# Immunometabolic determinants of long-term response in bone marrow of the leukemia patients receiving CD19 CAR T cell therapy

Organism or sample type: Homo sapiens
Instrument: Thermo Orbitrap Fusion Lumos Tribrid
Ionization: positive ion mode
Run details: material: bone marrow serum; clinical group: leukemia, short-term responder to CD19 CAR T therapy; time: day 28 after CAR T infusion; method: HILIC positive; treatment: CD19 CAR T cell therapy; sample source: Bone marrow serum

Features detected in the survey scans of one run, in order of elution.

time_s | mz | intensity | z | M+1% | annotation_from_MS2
57 | 338.3419 | 5.0e7 | 1 | 24 | C22H44NO+
57 | 376.2594 | 7.9e7 | 1 | 23 | C21H34N3O3+
57 | 393.2861 | 4.1e7 | 1 | 22 |
57 | 484.3842 | 5.4e6 | 1 | 33 |
57 | 350.3265 | 5.3e6 | - | - |
57 | 333.3001 | 4.8e6 | - | - |
57 | 542.4262 | 3.0e6 | - | - |
57 | 125.1073 | 2.4e6 | - | - | C7H13N2+
58 | 341.3049 | 4.2e7 | 1 | 21 |
58 | 312.1597 | 1.6e7 | 1 | 18 | C19H22NO3+
58 | 426.3428 | 5.4e6 | - | - |
58 | 586.4523 | 3.9e6 | 1 | 35 |
58 | 394.3526 | 2.1e6 | - | - |
58 | 359.3156 | 4.7e7 | 1 | 24 | MG 18:0, C21H42O4 [M+H]+
58 | 331.2844 | 3.0e7 | - | - |
58 | 313.2739 | 3.0e7 | - | - | C19H37O3+
58 | 376.3420 | 2.3e7 | 1 | 24 |
58 | 357.3000 | 1.5e7 | 1 | 22 | C21H41O4+
58 | 348.3108 | 1.3e7 | 1 | 19 |
58 | 470.3686 | 1.0e7 | 1 | 27 | C23H52NO8+
58 | 374.3265 | 9.8e6 | - | - |
58 | 265.2526 | 9.3e6 | 1 | 17 |
58 | 339.2894 | 9.1e6 | 1 | 27 |
58 | 528.4105 | 7.6e6 | 1 | 28 | C26H58NO9+
58 | 267.2683 | 4.9e6 | - | - |
58 | 630.4787 | 4.5e6 | 1 | 36 |
58 | 688.5199 | 2.3e6 | - | - |
59 | 286.1439 | 1.5e8 | 1 | 18 | Piperine, C17H19NO3 [M+H]+
59 | 572.4367 | 8.2e6 | - | - |
59 | 412.3270 | 6.6e6 | - | - |
59 | 732.5463 | 2.8e6 | 1 | 35 |
59 | 466.4254 | 2.6e6 | 1 | 31 |
59 | 201.0546 | 2.1e6 | - | - |
60 | 355.2843 | 6.9e7 | 1 | 22 | C21H39O4+
60 | 390.3213 | 1.7e7 | 1 | 21 |
60 | 373.2948 | 1.5e7 | 1 | 23 | C21H41O5+
60 | 514.3947 | 1.1e7 | 1 | 29 |
60 | 456.3529 | 1.0e7 | - | - |
60 | 616.4629 | 8.5e6 | 1 | 33 |
60 | 528.3924 | 5.8e6 | 2 | 61 |
60 | 477.3581 | 5.5e6 | 2 | 43 |
60 | 674.5045 | 4.7e6 | - | - |
60 | 134.0600 | 4.6e6 | - | - |
60 | 557.4128 | 3.6e6 | 2 | 58 |
60 | 407.3883 | 3.3e6 | 1 | 29 |
60 | 506.3792 | 3.2e6 | 2 | 68 |
60 | 353.2681 | 3.1e6 | 1 | 31 |
60 | 776.5719 | 3.0e6 | - | - |
60 | 299.1392 | 1.9e8 | 1 | 18 | C17H19N2O3+
60 | 283.1078 | 8.7e7 | 1 | 16 | C16H15N2O3+
60 | 585.2701 | 8.3e7 | 1 | 35 |
60 | 581.2392 | 2.7e7 | 1 | 39 |
60 | 584.2627 | 2.2e7 | - | - |
60 | 499.3714 | 1.2e7 | 2 | 46 |
60 | 295.1079 | 9.0e6 | - | - |
60 | 558.4206 | 8.7e6 | 1 | 31 |
60 | 550.4055 | 7.4e6 | 2 | 66 |
60 | 315.1341 | 6.0e6 | 1 | 20 |
60 | 398.3113 | 5.5e6 | 1 | 23 |
60 | 418.3064 | 5.2e6 | - | - |
60 | 660.4889 | 5.1e6 | - | - |
60 | 241.0973 | 5.1e6 | - | - |
60 | 718.5304 | 4.8e6 | - | - |
60 | 579.4266 | 4.0e6 | 2 | 75 |
60 | 255.1128 | 3.8e6 | - | - |
60 | 233.1650 | 3.6e6 | - | - |
60 | 448.3374 | 3.1e6 | - | - |
60 | 91.0541 | 2.5e6 | - | - |
60 | 225.1024 | 2.3e6 | - | - |
60 | 271.1443 | 2.3e6 | - | - |
61 | 415.2116 | 8.9e7 | 1 | 26 |
61 | 432.2381 | 3.4e7 | - | - |
61 | 521.3845 | 1.6e7 | 2 | 65 |
61 | 119.0855 | 1.3e7 | - | - |
61 | 470.3503 | 1.2e7 | 2 | 51 |
61 | 199.1693 | 1.0e7 | - | - |
61 | 500.3786 | 8.2e6 | - | - |
61 | 181.1587 | 8.1e6 | - | - |
61 | 231.1493 | 7.9e6 | - | - |
61 | 602.4468 | 6.3e6 | 1 | 27 |
61 | 441.3298 | 6.2e6 | - | - |
61 | 601.4397 | 5.6e6 | - | - |
61 | 572.9204 | 5.4e6 | - | - |
61 | 163.1481 | 5.3e6 | - | - |
61 | 704.5145 | 4.9e6 | - | - |
61 | 762.5563 | 4.4e6 | - | - |
61 | 327.2531 | 4.0e6 | - | - |
61 | 137.0709 | 2.8e6 | - | - |
61 | 533.4562 | 2.5e6 | 1 | 42 |
61 | 301.1184 | 2.2e6 | - | - |
61 | 551.4666 | 2.2e6 | - | - |
61 | 240.1807 | 7.2e7 | - | - |
61 | 514.3767 | 2.2e7 | 2 | 63 |
61 | 492.3637 | 1.9e7 | 2 | 53 |
61 | 463.3429 | 1.8e7 | 2 | 45 |
61 | 543.3978 | 1.8e7 | 2 | 50 |
61 | 594.4319 | 9.8e6 | 2 | 83 |
61 | 228.1960 | 8.6e6 | - | - |
61 | 559.4720 | 8.5e6 | 1 | 40 |
61 | 442.3372 | 6.6e6 | - | - |
61 | 557.4562 | 6.5e6 | - | - |
61 | 263.2119 | 4.9e6 | - | - |
61 | 623.4527 | 4.8e6 | - | - |
61 | 646.4729 | 4.7e6 | - | - |
61 | 592.4938 | 4.2e6 | - | - |
61 | 561.4870 | 3.9e6 | - | - |
61 | 179.1431 | 3.0e6 | - | - |
61 | 523.4354 | 2.8e6 | - | - |
61 | 748.5407 | 2.8e6 | - | - |
61 | 505.4250 | 2.6e6 | - | - |
61 | 594.5089 | 2.5e6 | - | - |
61 | 96.0443 | 2.5e6 | - | - |
62 | 281.2476 | 5.0e7 | 1 | 18 | C18H33O2+
62 | 279.2319 | 4.4e7 | 1 | 19 | C18H31O2+
62 | 299.2583 | 4.1e7 | 1 | 20 |
62 | 536.3900 | 2.9e7 | - | - |
62 | 263.2370 | 2.0e7 | 1 | 17 |
62 | 575.4668 | 1.5e7 | - | - |
62 | 485.8575 | 1.3e7 | 2 | 44 |
62 | 565.9124 | 1.2e7 | - | - |
62 | 253.2527 | 1.2e7 | 1 | 20 |
62 | 587.9256 | 1.0e7 | - | - |
62 | 245.2264 | 8.5e6 | - | - |
62 | 277.2163 | 7.8e6 | - | - |
62 | 95.0855 | 6.2e6 | - | - |
62 | 118.0651 | 5.4e6 | - | - |
62 | 295.2270 | 4.9e6 | - | - |
62 | 384.2955 | 4.5e6 | - | - |
62 | 521.4199 | 4.3e6 | - | - |
62 | 109.1012 | 3.6e6 | - | - |
62 | 81.0698 | 3.6e6 | - | - |
62 | 105.0699 | 3.2e6 | - | - |
62 | 475.3782 | 2.7e6 | - | - |
62 | 223.1695 | 2.4e6 | - | - |
62 | 503.4092 | 2.3e6 | - | - |
63 | 178.2882 | 8.2e6 | - | - |
64 | 758.5689 | 1.4e8 | 1 | 47 | PC 34:2, C42H80NO8P [M+H]+
64 | 782.5687 | 7.1e7 | 1 | 49 |
64 | 784.5829 | 3.8e7 | 1 | 46 |
64 | 786.5996 | 3.1e7 | 1 | 43 | PC 36:2, C44H84NO8P [M+H]+
64 | 780.5536 | 2.2e7 | 1 | 51 | C42H80NNaO8P+
64 | 756.5535 | 1.1e7 | 1 | 48 | PC 34:3, C42H78NO8P [M+H]+
64 | 732.5533 | 4.8e6 | - | - |
64 | 730.5374 | 4.3e6 | - | - |
64 | 768.5892 | 3.5e6 | - | - |
64 | 84.2853 | 2.7e6 | - | - |
65 | 235.1809 | 8.0e9 | 1 | 15 | C14H23N2O+
65 | 86.0963 | 1.2e8 | 1 | 5 | C5H12N+
65 | 231.3532 | 3.2e6 | - | - |
65 | 104.5248 | 3.2e6 | - | - |
65 | 239.1044 | 3.1e6 | - | - |
65 | 234.6863 | 2.8e6 | - | - |
65 | 469.3539 | 2.2e6 | - | - |
66 | 178.2905 | 8.4e6 | - | - |
66 | 75.0440 | 5.2e6 | - | - |
66 | 704.5778 | 4.8e6 | - | - |
66 | 74.0599 | 4.6e6 | - | - |
66 | 701.5590 | 7.3e6 | - | - | C39H78N2O6P+
68 | 702.5625 | 3.0e6 | - | - |
68 | 676.5464 | 2.1e6 | - | - |
69 | 703.5742 | 9.9e6 | - | - |
69 | 426.3579 | 4.3e6 | 1 | 30 | C25H48NO4+
69 | 424.3421 | 4.3e6 | 1 | 29 | C25H46NO4+
70 | 675.5431 | 4.4e6 | - | - | SM 32:1;O2, C37H75N2O6P [M+H]+
70 | 586.2738 | 2.3e6 | - | - |
70 | 524.3708 | 3.0e7 | 1 | 29 | LPC 18:0, C26H54NO7P [M+H]+
70 | 235.2106 | 2.4e6 | - | - |
71 | 86.0963 | 3.2e7 | - | - | C5H12N+
71 | 546.3547 | 4.1e6 | 1 | 34 |
71 | 236.1976 | 2.4e6 | - | - |
71 | 510.3552 | 2.2e6 | - | - |
71 | 544.3397 | 8.8e6 | 1 | 36 | C26H52NNaO7P+
71 | 184.0733 | 4.6e6 | - | - | C5H15NO4P+
71 | 568.3396 | 3.3e6 | 1 | 35 |
72 | 496.3397 | 4.3e7 | 1 | 26 | LPC 16:0, C24H50NO7P [M+H]+
72 | 520.3396 | 4.0e7 | 1 | 29 | LPC 18:2, C26H50NO7P [M+H]+
72 | 522.3551 | 2.4e7 | 1 | 28 | LPC 18:1, C26H52NO7P [M+H]+
73 | 74.0600 | 7.7e6 | - | - |
73 | 316.2117 | 2.1e6 | - | - | C16H30NO5+
74 | 83.0603 | 2.4e6 | - | - |
75 | 122.0963 | 5.5e6 | - | - | C8H12N+
78 | 299.1392 | 1.2e8 | 1 | 18 |
78 | 585.2705 | 5.8e7 | 1 | 34 |
78 | 137.0709 | 1.6e7 | 1 | 6 | C7H9N2O+
78 | 283.1078 | 2.4e7 | 1 | 15 | C16H15N2O3+
78 | 581.2394 | 9.2e6 | 1 | 38 |
78 | 295.1080 | 4.7e6 | 1 | 18 |
79 | 584.2628 | 7.4e6 | - | - |
79 | 122.0964 | 7.6e6 | 1 | 9 | C8H12N+
80 | 281.2476 | 1.4e7 | 1 | 20 | C18H33O2+
80 | 299.2583 | 9.9e6 | 1 | 19 |
80 | 253.2526 | 3.7e6 | 1 | 17 | C17H33O+
81 | 595.4931 | 4.2e6 | 1 | 40 |
81 | 578.4859 | 2.9e6 | - | - |
81 | 469.3886 | 9.9e6 | 1 | 33 | C28H53O5+
81 | 263.2371 | 5.9e6 | 1 | 19 | C18H31O+
81 | 297.2427 | 4.2e6 | 1 | 21 | C18H33O3+
81 | 575.4669 | 4.0e6 | - | - | C36H63O5+
81 | 559.4722 | 3.3e6 | 1 | 39 |
81 | 435.3469 | 3.3e6 | 1 | 29 |
81 | 612.5195 | 2.6e6 | 1 | 45 |
81 | 433.3677 | 2.5e6 | 1 | 25 | C28H49O3+
81 | 467.3729 | 2.5e6 | 1 | 32 | C28H51O5+
81 | 391.3572 | 2.5e6 | 1 | 33 | C26H47O2+
81 | 614.5348 | 2.4e6 | 1 | 42 |
81 | 245.2265 | 2.4e6 | 1 | 16 |
81 | 317.2687 | 2.4e6 | 1 | 21 | C18H37O4+
82 | 279.2319 | 1.7e7 | 1 | 22 | C18H31O2+
82 | 251.2006 | 3.1e6 | 1 | 16 | C16H27O2+
82 | 277.2163 | 3.0e6 | 1 | 21 |
82 | 95.0855 | 2.4e6 | - | - | C7H11+
82 | 91.0542 | 2.3e6 | - | - | C7H7+
82 | 597.5082 | 2.1e6 | 1 | 39 |
82 | 577.4824 | 7.8e6 | - | - |
82 | 593.4775 | 2.5e6 | 1 | 39 | C36H65O6+
82 | 579.4972 | 2.5e6 | 1 | 40 |
82 | 149.0961 | 2.1e6 | - | - | C10H13O+
83 | 465.3573 | 2.7e6 | 1 | 26 | C28H49O5+
83 | 405.3728 | 2.5e6 | 1 | 36 |
83 | 278.1387 | 2.7e6 | - | - | C15H20NO4+
83 | 503.4095 | 2.4e6 | 1 | 32 | C32H55O4+
84 | 521.4199 | 1.4e7 | 1 | 32 |
84 | 519.4042 | 2.8e6 | 1 | 26 |
84 | 539.4304 | 2.3e6 | 1 | 41 |
85 | 184.0605 | 7.0e6 | 1 | 9 |
85 | 315.1341 | 4.0e6 | 1 | 21 | C17H19N2O4+
85 | 83.0603 | 2.5e6 | - | - | C4H7N2+
85 | 146.0601 | 2.2e6 | - | - | C9H8NO+
85 | 107.0491 | 2.2e6 | - | - |
86 | 581.2393 | 4.9e6 | 1 | 39 |
86 | 285.1234 | 1.7e7 | 1 | 18 |
86 | 284.1154 | 3.2e6 | - | - |
87 | 175.0867 | 6.8e6 | 1 | 11 | C10H11N2O+
87 | 123.0552 | 3.1e6 | - | - | Nicotinamide, C6H6N2O [M+H]+
87 | 130.0651 | 2.4e6 | - | - |
89 | 100.0757 | 8.9e6 | 1 | 4 |
90 | 125.1073 | 4.0e6 | 1 | 11 |
90 | 226.1803 | 2.7e6 | - | - |
92 | 195.1227 | 2.7e6 | - | - |
93 | 122.0964 | 4.3e6 | - | - | C8H12N+
93 | 74.0964 | 2.2e6 | - | - |
95 | 181.0721 | 2.3e7 | 1 | 7 |
95 | 123.0553 | 1.6e7 | 1 | 7 | Nicotinamide, C6H6N2O [M+H]+
95 | 145.0760 | 4.3e6 | 1 | 10 | C9H9N2+
98 | 125.1073 | 4.1e6 | 1 | 8 | C7H13N2+
100 | 218.0925 | 9.4e6 | 1 | 13 | C11H12N3O2+
100 | 74.0964 | 2.2e6 | - | - |
101 | 185.1285 | 9.5e6 | 1 | 9 | C9H17N2O2+
101 | 544.3395 | 4.0e6 | 1 | 32 | C26H52NNaO7P+
104 | 137.0709 | 2.4e6 | - | - | C7H9N2O+
106 | 207.1492 | 5.9e6 | - | - | C12H19N2O+
106 | 122.0964 | 4.9e6 | - | - | C8H12N+
107 | 74.0964 | 2.3e6 | - | - |
109 | 532.2514 | 2.2e6 | - | - |
110 | 122.0964 | 4.9e6 | - | - | C8H12N+
113 | 122.0964 | 5.3e6 | - | - | C8H12N+
113 | 252.0197 | 5.0e6 | 1 | 11 |
113 | 210.9931 | 2.5e6 | - | - |
113 | 130.0651 | 2.7e6 | - | - | C9H8N+
118 | 130.0651 | 2.2e6 | - | - | C9H8N+
119 | 153.0659 | 2.4e7 | 1 | 8 | C7H8N2O2 [M+H]+
120 | 192.1594 | 3.0e6 | - | - | Triisopropanolamine, C9H21NO3 [M+H]+
121 | 177.0659 | 3.7e6 | 1 | 13 |
121 | 221.0922 | 8.3e6 | 1 | 11 | C11H13N2O3+
121 | 154.0498 | 6.8e6 | 1 | 8 | C7H8NO3+
122 | 300.1345 | 5.0e6 | 1 | 16 | C16H18N3O3+
122 | 191.0815 | 2.3e6 | - | - | C10H11N2O2+
122 | 74.0964 | 2.3e6 | - | - |
124 | 122.0964 | 5.1e6 | - | - | C8H12N+
126 | 74.0964 | 2.3e6 | - | - |
129 | 96.0444 | 1.4e7 | 1 | 5 |
131 | 192.1594 | 2.7e6 | - | - | Triisopropanolamine, C9H21NO3 [M+H]+
135 | 122.0964 | 5.4e6 | - | - | C8H12N+
136 | 125.1073 | 3.3e6 | - | - | C7H13N2+
136 | 74.0964 | 2.8e6 | - | - |
136 | 83.0603 | 2.3e6 | - | - |
139 | 145.0760 | 5.4e6 | - | - | C9H9N2+
143 | 124.0869 | 8.5e6 | 1 | 6 | C6H10N3+
144 | 218.0925 | 1.7e7 | 1 | 12 | C11H12N3O2+
144 | 74.0964 | 2.3e6 | - | - |
146 | 122.0964 | 4.9e6 | - | - | C8H12N+
148 | 302.1501 | 2.2e6 | 1 | 19 | C16H20N3O3+
149 | 74.0964 | 2.6e6 | - | - |
150 | 122.0964 | 5.3e6 | - | - | C8H12N+
153 | 173.0710 | 2.2e6 | - | - | C10H9N2O+
154 | 264.1595 | 6.4e7 | - | - | C15H22NO3+
154 | 83.0603 | 2.4e6 | - | - |
154 | 74.0964 | 3.0e6 | - | - |
157 | 265.1628 | 1.1e7 | - | - |
157 | 399.2506 | 2.4e6 | - | - |
159 | 122.0964 | 5.3e6 | - | - | C8H12N+
162 | 83.0603 | 2.1e6 | - | - |
162 | 269.0995 | 3.0e6 | 1 | 19 | C17H17OS+
168 | 794.6048 | 2.1e6 | 1 | 52 | PC O-38:5, C46H84NO7P [M+H]+
168 | 122.0964 | 5.8e6 | - | - | C8H12N+
168 | 74.0964 | 3.0e6 | - | - |
168 | 102.1277 | 2.1e6 | - | - | C6H16N+
172 | 122.0964 | 5.8e6 | - | - | C8H12N+
174 | 74.0964 | 2.9e6 | - | - |
176 | 107.0491 | 2.2e6 | - | - |
177 | 74.0964 | 2.8e6 | - | - |
179 | 125.1072 | 2.4e6 | - | - | C7H13N2+
180 | 74.0964 | 2.8e6 | - | - |
181 | 782.5688 | 2.7e7 | 1 | 47 |
181 | 780.5534 | 8.7e6 | 1 | 48 |
181 | 107.0491 | 2.3e6 | - | - |
182 | 102.1277 | 2.1e6 | - | - | C6H16N+
185 | 122.0964 | 6.5e6 | - | - | C8H12N+
185 | 74.0964 | 3.1e6 | - | - |
185 | 125.1073 | 2.6e6 | - | - | C7H13N2+
187 | 784.5833 | 1.6e7 | 1 | 46 |
187 | 786.5993 | 1.6e7 | 1 | 47 | PC 36:2, C44H84NO8P [M+H]+
187 | 125.1073 | 2.8e6 | - | - | C7H13N2+
190 | 74.0964 | 3.6e6 | - | - |
190 | 184.0734 | 2.2e6 | - | - | C5H15NO4P+
192 | 122.0964 | 5.8e6 | - | - | C8H12N+
195 | 756.5535 | 4.7e6 | 1 | 46 | PC 34:3, C42H78NO8P [M+H]+
195 | 758.5690 | 7.2e7 | 1 | 45 | PC 34:2, C42H80NO8P [M+H]+
195 | 84.2853 | 2.1e6 | - | - |
196 | 125.1073 | 2.7e6 | - | - | C7H13N2+
196 | 83.0603 | 2.2e6 | 1 | 7 |
197 | 74.0964 | 3.5e6 | - | - |
198 | 102.1277 | 2.3e6 | - | - | C6H16N+
202 | 74.0964 | 3.7e6 | - | - |
202 | 732.5532 | 2.5e6 | 1 | 50 |
206 | 730.5380 | 2.5e6 | 1 | 41 | C40H77NO8P+
207 | 74.0964 | 3.7e6 | - | - |
208 | 125.1073 | 3.0e6 | - | - | C7H13N2+
209 | 102.1277 | 2.5e6 | - | - | C6H16N+
213 | 74.0964 | 3.8e6 | - | - |
213 | 83.0603 | 2.3e6 | - | - |
214 | 122.0964 | 5.4e6 | - | - | C8H12N+
218 | 74.0964 | 4.1e6 | 1 | 6 |
218 | 83.0603 | 2.5e6 | - | - |
219 | 102.1277 | 2.6e6 | - | - | C6H16N+
219 | 269.0995 | 2.4e6 | - | - |
219 | 114.0661 | 2.1e6 | - | - |
223 | 122.0963 | 4.9e6 | - | - | C8H12N+
223 | 83.0603 | 2.3e6 | - | - |
223 | 125.1073 | 3.0e6 | - | - | C7H13N2+
224 | 74.0964 | 4.3e6 | - | - |
224 | 252.0197 | 4.2e6 | 1 | 12 |
224 | 122.0964 | 5.3e6 | - | - | C8H12N+
225 | 83.0603 | 2.3e6 | - | - |
226 | 210.9931 | 2.1e6 | - | - |
229 | 74.0964 | 4.7e6 | - | - |
229 | 124.0869 | 2.1e6 | - | - | C6H10N3+
229 | 102.1277 | 2.7e6 | - | - | C6H16N+
229 | 83.0603 | 2.3e6 | - | - |
231 | 122.0964 | 5.0e6 | - | - | C8H12N+
234 | 122.0964 | 4.9e6 | - | - | C8H12N+
236 | 125.1073 | 3.0e6 | - | - | C7H13N2+
241 | 74.0964 | 4.6e6 | - | - |
242 | 122.0963 | 4.7e6 | - | - | C8H12N+
242 | 114.0612 | 2.3e6 | - | - |
244 | 74.0964 | 4.3e6 | - | - |
244 | 102.1277 | 2.4e6 | - | - | C6H16N+
246 | 74.0964 | 4.3e6 | - | - |
247 | 114.0614 | 3.9e6 | - | - |
248 | 102.1277 | 2.2e6 | - | - | C6H16N+
250 | 74.0964 | 4.3e6 | - | - |
253 | 122.0963 | 5.0e6 | - | - | C8H12N+
253 | 136.0481 | 3.4e6 | - | - |
254 | 114.0614 | 4.4e6 | - | - |
256 | 114.0699 | 8.3e6 | 1 | 3 |
256 | 114.0709 | 6.6e6 | 1 | 3 |
256 | 114.0736 | 2.1e6 | 1 | 10 |
257 | 227.1252 | 5.6e7 | 1 | 8 | C8H15N6O2+
258 | 114.0662 | 7.5e8 | 1 | 5 | C4H8N3O+
258 | 115.0629 | 8.4e6 | - | - |
260 | 114.0682 | 9.2e6 | - | - |
263 | 250.1048 | 4.0e6 | 1 | 11 |
264 | 202.1802 | 6.1e6 | - | - | 4-Hydroxy-1-(2-hydroxyethyl)-2,2,6,6-tetramethylpiperidine, C11H23NO2 [M+H]+
265 | 122.0964 | 4.4e6 | - | - | C8H12N+
265 | 83.0603 | 2.4e6 | - | - |
267 | 137.0458 | 1.3e8 | 1 | 6 |
268 | 74.0964 | 5.9e6 | - | - |
268 | 159.0277 | 2.1e6 | - | - |
268 | 111.0553 | 2.1e6 | - | - | C5H7N2O+
274 | 114.0662 | 2.6e7 | - | - |
275 | 269.0995 | 2.2e6 | - | - | C17H17OS+
278 | 125.1073 | 3.1e6 | - | - | C7H13N2+
282 | 137.0458 | 3.2e6 | - | - | C5H5N4O+
283 | 111.0553 | 2.9e6 | - | - | C5H7N2O+
285 | 74.0964 | 7.7e6 | - | - |
286 | 125.1073 | 3.2e6 | - | - | C7H13N2+
288 | 114.0662 | 5.4e6 | - | - |
289 | 83.0603 | 2.6e6 | - | - |
289 | 125.0709 | 2.2e6 | - | - |
292 | 83.0604 | 2.6e6 | - | - |
292 | 124.0869 | 2.4e6 | - | - | C6H10N3+
292 | 125.0709 | 2.1e6 | 1 | 8 |
296 | 125.1073 | 2.9e6 | - | - | C7H13N2+
303 | 524.3705 | 1.6e7 | 1 | 29 | LPC 18:0, C26H54NO7P [M+H]+
303 | 108.0556 | 2.4e6 | - | - | C5H6N3+
306 | 74.0964 | 1.2e7 | 1 | 5 |
306 | 108.0556 | 2.5e6 | - | - | C5H6N3+
307 | 428.3732 | 3.4e6 | 1 | 28 |
307 | 426.3579 | 1.6e7 | 1 | 27 | C25H48NO4+
308 | 166.0723 | 2.5e6 | - | - | C6H8N5O+
